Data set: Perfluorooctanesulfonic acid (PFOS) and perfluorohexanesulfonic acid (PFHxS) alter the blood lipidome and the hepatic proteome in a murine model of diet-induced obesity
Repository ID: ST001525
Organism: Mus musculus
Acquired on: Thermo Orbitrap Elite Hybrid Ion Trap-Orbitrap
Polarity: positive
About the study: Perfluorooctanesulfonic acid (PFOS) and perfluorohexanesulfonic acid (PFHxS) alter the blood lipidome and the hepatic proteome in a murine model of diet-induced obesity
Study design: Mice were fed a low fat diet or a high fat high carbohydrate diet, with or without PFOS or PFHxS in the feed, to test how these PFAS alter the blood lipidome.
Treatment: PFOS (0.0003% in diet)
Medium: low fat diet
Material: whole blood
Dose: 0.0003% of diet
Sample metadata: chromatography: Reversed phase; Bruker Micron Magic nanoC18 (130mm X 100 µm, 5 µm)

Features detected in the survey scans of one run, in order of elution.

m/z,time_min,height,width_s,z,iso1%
573.996,25.99,3.3e3,41,3,102
728.332,25.99,3.2e3,18,2,67
653.336,25.99,2.6e3,87,-,-
459.260,26.06,4.2e4,23,3,66
464.936,26.06,3.6e4,18,3,64
466.588,26.06,2.4e4,18,3,56
472.263,26.06,2.2e4,23,3,63
470.611,26.06,2.2e4,27,3,69
463.284,26.06,1.9e4,27,3,78
471.909,26.06,1.1e4,23,3,63
712.387,26.06,9.8e3,32,2,75
714.864,26.06,8.4e3,36,2,68
468.960,26.06,7.5e3,27,3,89
723.378,26.06,6.8e3,36,2,58
493.219,26.06,5.7e3,50,3,74
464.582,26.06,5.0e3,32,3,81
725.855,26.06,4.1e3,41,2,74
706.351,26.06,4.0e3,50,2,71
720.900,26.06,3.5e3,36,-,-
558.324,26.21,5.1e3,18,-,-
686.327,26.21,4.9e3,36,-,-
688.804,26.21,4.4e3,27,2,55
697.318,26.21,4.4e3,32,2,80
705.830,26.21,4.3e3,27,-,-
699.795,26.21,2.3e3,23,-,-
579.672,26.21,1.8e3,32,-,-
479.611,26.29,4.6e4,18,3,62
721.390,26.29,3.9e4,18,2,75
481.263,26.29,3.1e4,50,3,47
477.960,26.29,2.8e4,18,3,68
486.939,26.29,2.8e4,23,3,65
485.287,26.29,2.6e4,27,3,67
483.635,26.29,1.3e4,23,3,64
486.585,26.29,1.1e4,23,3,67
717.374,26.29,1.0e4,32,2,55
507.895,26.29,8.1e3,32,3,66
725.887,26.29,8.0e3,32,2,62
479.257,26.29,7.1e3,14,3,61
734.400,26.29,5.9e3,36,2,78
736.877,26.29,5.3e3,41,2,72
745.391,26.29,5.1e3,36,2,69
669.300,26.29,5.1e3,23,2,47
708.308,26.29,4.4e3,27,2,51
694.840,26.29,3.7e3,18,-,-
728.364,26.29,2.6e3,32,-,-
747.868,26.29,2.6e3,18,-,-
588.671,26.36,4.8e3,41,3,110
579.973,26.36,3.2e3,32,3,159
742.913,26.36,3.2e3,27,-,-
594.347,26.36,2.9e3,36,3,78
609.022,26.36,2.9e3,32,-,-
610.674,26.44,2.2e3,23,3,105
591.359,26.44,1.8e3,143,-,-
740.925,26.52,4.5e4,23,2,65
488.611,26.52,4.1e4,18,3,70
494.287,26.52,4.1e4,18,3,77
738.448,26.52,4.1e4,23,2,71
503.266,26.52,3.8e4,23,3,72
732.412,26.52,3.1e4,18,2,64
499.962,26.52,3.0e4,18,3,83
492.635,26.52,2.7e4,23,3,77
501.614,26.52,2.7e4,18,3,69
495.939,26.52,2.0e4,23,3,71
743.403,26.52,1.7e4,23,2,67
498.310,26.52,1.2e4,23,3,73
501.260,26.52,9.7e3,18,3,57
522.570,26.52,7.2e3,36,3,64
739.386,26.52,6.4e3,32,2,61
603.347,26.52,5.5e3,36,3,97
493.933,26.52,5.2e3,36,-,-
727.843,26.52,4.8e3,27,-,-
710.817,26.52,4.7e3,32,-,-
758.890,26.52,4.2e3,27,2,63
730.321,26.52,4.0e3,27,2,73
493.261,26.52,3.6e3,27,-,-
580.338,26.52,3.1e3,100,-,-
430.888,26.59,9.5e3,27,-,-
432.885,26.59,7.7e3,41,-,-
747.899,26.59,5.7e3,36,2,57
691.313,26.59,5.4e3,27,2,53
719.330,26.59,4.8e3,32,2,70
699.826,26.59,4.4e3,36,2,78
708.340,26.59,4.2e3,32,2,62
756.413,26.59,4.1e3,50,2,71
767.404,26.59,3.3e3,36,-,-
625.350,26.59,2.7e3,36,3,90
716.853,26.59,2.6e3,41,-,-
594.647,26.59,2.6e3,39,3,97
526.292,26.59,1.9e3,73,-,-
618.022,26.67,8.6e3,32,3,79
623.697,26.67,3.9e3,36,3,99
631.024,26.67,2.4e3,31,-,-
657.367,26.67,1.5e3,59,-,-
751.948,26.74,4.4e4,18,2,72
508.962,26.74,3.7e4,23,3,49
517.941,26.74,3.0e4,32,3,72
503.286,26.74,2.9e4,23,3,85
507.310,26.74,2.6e4,23,3,76
762.939,26.74,2.4e4,18,2,66
760.461,26.74,2.2e4,18,2,79
514.638,26.74,2.2e4,23,3,75
516.290,26.74,1.6e4,36,3,71
754.425,26.74,1.6e4,18,2,68
512.986,26.74,9.8e3,32,3,79
765.416,26.74,9.3e3,18,2,64
510.614,26.74,9.1e3,36,3,90
515.936,26.74,8.9e3,32,3,54
508.608,26.74,4.6e3,23,-,-
507.936,26.74,3.1e3,32,-,-
778.426,26.74,2.6e3,34,2,84
651.376,26.74,1.5e3,21,-,-
632.697,26.82,9.2e3,38,3,83
761.399,26.82,4.1e3,30,2,82
638.373,26.82,3.6e3,41,3,106
769.913,26.82,3.1e3,36,2,62
523.637,26.89,1.8e4,34,3,71
517.962,26.89,1.7e4,34,3,73
784.952,26.89,1.1e4,20,2,63
713.326,26.89,6.0e3,20,2,67
537.245,26.89,5.9e3,43,3,85
721.839,26.89,5.6e3,41,2,69
530.611,26.89,5.2e3,20,3,63
732.830,26.89,4.3e3,28,-,-
609.323,26.89,4.2e3,43,3,79
730.353,26.89,4.2e3,32,-,-
741.344,26.89,4.0e3,37,2,74
749.856,26.89,4.0e3,29,2,51
787.428,26.89,3.8e3,25,2,56
640.025,26.89,3.8e3,38,3,84
690.374,26.89,3.0e3,16,-,-
706.320,26.89,3.0e3,28,-,-
743.821,26.89,2.9e3,21,-,-
738.866,26.89,2.8e3,46,-,-
653.717,26.89,2.4e3,27,-,-
651.399,26.89,2.3e3,16,-,-
724.317,26.89,2.3e3,16,-,-
512.523,26.89,2.2e3,16,-,-
754.813,26.89,2.1e3,16,-,-
681.861,26.89,2.0e3,19,-,-
780.904,26.89,1.8e3,25,-,-
516.310,26.96,3.2e4,34,3,72
765.447,26.96,2.6e4,20,2,72
773.961,26.96,1.7e4,20,2,81
532.616,26.96,1.7e4,20,3,67
521.986,26.96,1.5e4,34,3,70
529.313,26.96,1.2e4,37,3,86
782.474,26.96,1.1e4,20,2,77
530.965,26.96,1.0e4,37,3,77
527.661,26.96,6.3e3,37,3,95
776.439,26.96,6.3e3,20,2,76
525.624,26.96,4.6e3,34,3,48
752.334,26.96,4.3e3,29,2,50
528.287,26.96,2.7e3,27,3,63
654.700,26.96,2.6e3,36,-,-
660.376,26.96,2.0e3,36,3,131
534.297,26.96,1.8e3,36,-,-
647.373,27.01,6.1e3,38,3,112
551.920,27.01,5.0e3,42,3,75
653.048,27.01,4.4e3,40,-,-
522.612,27.01,2.9e3,43,3,85
783.413,27.01,2.2e3,45,-,-
629.674,27.01,1.8e3,34,3,100
623.999,27.08,3.1e3,37,3,131
541.290,27.08,2.0e3,29,-,-
658.724,27.08,1.9e3,19,-,-
631.326,27.08,1.6e3,20,-,-
525.310,27.13,3.3e4,20,3,75
787.461,27.13,1.1e4,15,2,76
538.313,27.13,1.1e4,20,3,73
547.292,27.13,1.1e4,17,3,74
536.661,27.13,9.4e3,20,3,69
545.640,27.13,7.7e3,20,3,77
795.974,27.13,6.6e3,20,2,87
542.337,27.13,4.5e3,20,3,70
539.965,27.13,4.3e3,20,3,86
804.488,27.13,4.2e3,18,2,63
667.724,27.13,3.9e3,31,3,95
806.965,27.13,3.7e3,18,2,65
527.199,27.13,3.4e3,25,3,74
798.451,27.13,2.7e3,27,-,-
765.834,27.13,1.9e3,22,2,70
437.592,27.13,1.4e3,24,-,-
530.985,27.20,2.0e4,34,3,86
532.637,27.20,1.1e4,20,3,83
543.988,27.20,9.6e3,17,3,67
743.852,27.20,4.8e3,25,2,50
735.339,27.20,4.8e3,33,2,69
763.357,27.20,4.1e3,25,2,63
545.286,27.20,3.3e3,37,3,66
638.674,27.20,2.9e3,44,3,111
542.962,27.20,2.5e3,47,3,102
695.361,27.20,2.1e3,17,-,-
712.387,27.20,2.0e3,24,-,-
457.588,27.20,1.9e3,22,-,-
674.358,27.20,1.8e3,44,-,-
761.381,27.20,1.7e3,17,-,-
728.333,27.20,1.6e3,11,-,-
556.299,27.20,1.5e3,32,-,-
752.366,27.23,4.3e3,27,2,69
682.734,27.23,3.4e3,30,-,-
771.870,27.23,2.9e3,40,2,58
669.710,27.23,2.5e3,37,-,-
444.585,27.23,2.2e3,19,-,-
675.051,27.23,1.7e3,14,-,-
702.863,27.23,1.6e3,75,-,-
430.888,27.26,1.4e4,10,-,-
432.885,27.26,1.1e4,10,-,-
662.048,27.26,6.5e3,39,3,91
754.843,27.26,3.3e3,22,2,70
537.287,27.26,3.1e3,41,3,77
774.348,27.26,2.8e3,43,2,65
450.260,27.26,2.2e3,17,-,-
805.426,27.26,2.1e3,19,-,-
644.349,27.26,2.0e3,27,3,98
561.967,27.30,5.1e3,22,3,100
676.723,27.30,5.0e3,38,3,110
566.596,27.30,4.2e3,41,3,74
555.965,27.30,2.1e3,32,-,-
548.638,27.30,1.9e3,33,3,70
651.866,27.30,1.7e3,80,-,-
690.060,27.30,1.5e3,13,-,-
539.985,27.36,2.7e4,15,3,75
545.661,27.36,1.6e4,15,3,80
547.313,27.36,9.3e3,16,3,57
558.664,27.36,6.4e3,18,3,75
809.474,27.36,5.1e3,16,2,72
560.316,27.36,4.5e3,20,3,86
554.640,27.36,3.5e3,13,3,85
473.199,27.36,2.7e3,10,-,-
817.987,27.36,2.6e3,16,2,104
557.012,27.36,2.5e3,30,3,104
692.405,27.36,1.9e3,66,-,-
654.018,27.36,1.6e3,27,-,-
552.988,27.39,7.8e3,16,3,78
551.336,27.39,6.8e3,18,3,69
552.297,27.39,2.5e3,39,3,61
505.262,27.39,1.7e3,7,-,-
558.308,27.39,1.5e3,8,-,-
541.874,27.41,4.3e3,23,-,-
682.399,27.41,2.4e3,31,-,-
470.611,27.41,2.1e3,28,3,97
677.726,27.41,1.6e3,16,-,-
631.352,27.41,1.5e3,24,-,-
559.290,27.41,1.1e3,15,-,-
691.399,27.44,3.8e3,36,3,100
757.352,27.44,3.1e3,27,2,72
774.378,27.44,2.6e3,23,2,67
459.595,27.44,2.2e3,29,-,-
472.598,27.44,2.2e3,23,-,-
595.332,27.44,2.1e3,10,-,-
664.448,27.44,2.0e3,18,-,-
634.893,27.44,1.9e3,7,-,-
669.404,27.44,1.9e3,21,-,-
564.965,27.44,1.7e3,27,-,-
463.618,27.44,1.5e3,14,-,-
703.710,27.44,1.4e3,22,-,-
568.989,27.44,1.4e3,9,-,-
581.271,27.47,2.8e3,35,3,113
785.370,27.47,2.7e3,27,-,-
653.684,27.47,2.3e3,36,-,-
697.074,27.47,2.3e3,33,-,-
466.588,27.47,2.2e3,20,3,86
570.641,27.47,2.0e3,43,3,85
793.883,27.47,1.9e3,19,2,102
566.888,27.47,1.7e3,197,-,-
695.425,27.47,1.7e3,23,-,-
684.051,27.47,1.6e3,33,3,123
538.982,27.47,1.5e3,15,-,-
628.383,27.47,1.4e3,48,-,-
563.314,27.47,1.4e3,28,3,111
798.838,27.47,1.2e3,13,-,-
765.865,27.50,2.7e3,43,2,101
776.857,27.50,2.5e3,30,2,56
542.208,27.50,2.4e3,41,3,66
557.638,27.50,2.3e3,45,3,83
497.264,27.50,2.2e3,13,-,-
465.270,27.50,1.9e3,26,-,-
738.950,27.50,1.4e3,44,-,-
698.726,27.50,1.3e3,11,-,-
736.877,27.50,1.3e3,16,-,-
498.916,27.50,1.3e3,15,-,-
554.661,27.54,1.3e4,16,3,83
560.336,27.54,7.7e3,17,3,103
566.012,27.54,3.7e3,16,3,108
551.962,27.54,2.9e3,39,-,-
474.583,27.54,2.1e3,20,-,-
457.943,27.54,2.0e3,33,-,-
463.284,27.54,1.8e3,17,-,-
787.841,27.54,1.7e3,172,2,71
704.402,27.54,1.3e3,15,-,-
430.888,27.57,1.5e4,13,-,-
428.891,27.57,6.8e3,13,-,-
561.988,27.57,5.1e3,15,3,78
653.349,27.57,2.8e3,38,-,-
782.892,27.57,2.6e3,22,2,48
668.359,27.57,2.1e3,34,-,-
796.360,27.57,1.9e3,26,2,73
831.487,27.57,1.8e3,15,2,108
571.687,27.57,1.8e3,34,3,98
785.871,27.57,1.7e3,19,-,-
608.385,27.57,1.3e3,17,-,-
703.376,27.57,1.2e3,36,-,-
432.885,27.60,1.2e4,26,-,-
567.663,27.60,5.4e3,15,3,70
434.882,27.60,5.1e3,11,-,-
573.339,27.60,3.5e3,24,3,77
576.642,27.60,3.4e3,19,3,78
574.991,27.60,3.1e3,19,3,67
492.969,27.60,1.5e3,44,-,-
478.585,27.60,1.5e3,13,-,-
635.385,27.60,1.2e3,22,-,-
572.313,27.63,2.4e3,42,3,71
706.074,27.63,2.3e3,40,3,114
721.084,27.63,1.9e3,30,-,-
659.025,27.63,1.8e3,35,3,71
585.316,27.66,1.8e3,15,-,-
572.982,27.66,1.3e3,14,-,-
586.362,27.66,1.3e3,16,-,-
517.226,27.66,1.3e3,8,-,-
556.549,27.68,3.7e3,25,-,-
507.936,27.68,1.6e3,37,-,-
545.918,27.68,1.5e3,18,-,-
559.333,27.68,1.2e3,15,-,-
787.963,27.68,1.1e3,7,-,-
718.052,27.68,1.1e3,28,-,-
580.687,27.70,2.5e3,18,3,110
576.663,27.70,2.4e3,14,3,103
487.273,27.70,2.1e3,40,-,-
595.947,27.70,2.1e3,36,-,-
467.277,27.70,1.7e3,18,-,-
712.084,27.70,1.6e3,22,3,70
577.989,27.70,1.5e3,20,-,-
513.591,27.70,1.4e3,11,-,-
472.952,27.70,1.3e3,20,-,-
657.367,27.70,1.2e3,14,-,-
520.899,27.70,1.1e3,9,-,-
569.336,27.73,7.4e3,20,3,79
575.012,27.73,6.4e3,14,3,90
582.339,27.73,3.3e3,16,3,89
489.259,27.73,2.4e3,23,-,-
566.638,27.73,2.4e3,45,3,91
485.621,27.73,2.3e3,37,-,-
589.666,27.73,1.8e3,16,3,74
493.261,27.73,1.7e3,24,-,-
511.939,27.73,1.4e3,37,3,101
676.388,27.73,1.2e3,15,-,-
506.264,27.73,1.1e3,17,-,-
540.988,27.73,1.1e3,10,-,-
642.886,27.73,1.1e3,23,-,-
588.014,27.75,2.4e3,16,3,119
591.317,27.75,2.1e3,18,3,90
719.916,27.75,1.9e3,35,-,-
367.269,27.75,1.6e3,26,-,-
519.913,27.75,1.5e3,26,-,-
668.025,27.75,1.4e3,42,-,-
650.898,27.75,1.2e3,28,-,-
483.635,27.75,1.2e3,15,-,-
583.990,27.75,1.1e3,9,3,85
717.438,27.75,1.1e3,9,-,-
599.991,27.75,1.1e3,19,-,-
413.077,27.78,3.0e4,18,1,21
432.091,27.78,5.4e3,23,-,-
498.936,27.78,2.2e3,28,-,-
596.281,27.78,1.8e3,34,-,-
520.564,27.78,1.8e3,19,-,-
787.878,27.78,1.5e3,18,-,-
549.288,27.78,1.4e3,12,-,-
807.383,27.78,1.4e3,19,-,-
586.697,27.78,1.3e3,10,-,-
585.650,27.78,1.3e3,18,-,-
538.591,27.78,1.2e3,11,-,-
474.604,27.78,1.2e3,8,-,-
489.280,27.78,1.1e3,25,-,-
389.251,27.83,1.1e4,27,1,22
556.884,27.83,3.3e3,21,-,-
452.870,27.83,3.3e3,12,-,-
639.358,27.83,2.3e3,13,-,-
779.366,27.83,1.8e3,37,-,-
720.750,27.83,1.6e3,44,-,-
796.392,27.83,1.6e3,30,2,71
798.869,27.83,1.4e3,22,-,-
815.896,27.83,1.3e3,13,-,-
557.218,27.83,1.3e3,18,-,-
589.687,27.86,3.2e3,18,3,87
477.959,27.86,2.8e3,25,3,68
597.014,27.86,2.1e3,19,3,72
661.341,27.86,1.7e3,9,-,-
675.379,27.86,1.4e3,18,-,-
592.999,27.86,1.1e3,15,-,-
682.700,27.86,1.0e3,28,3,92
584.011,27.90,4.6e3,15,3,83
581.313,27.90,2.6e3,32,3,73
549.264,27.90,1.3e3,18,-,-
610.956,27.90,1.3e3,13,-,-
586.988,27.90,1.3e3,21,-,-
567.922,27.90,1.2e3,31,-,-
616.883,27.90,1.1e3,31,-,-
546.385,27.95,1.6e3,21,-,-
718.385,27.95,1.6e3,19,-,-
765.416,27.95,1.5e3,50,-,-
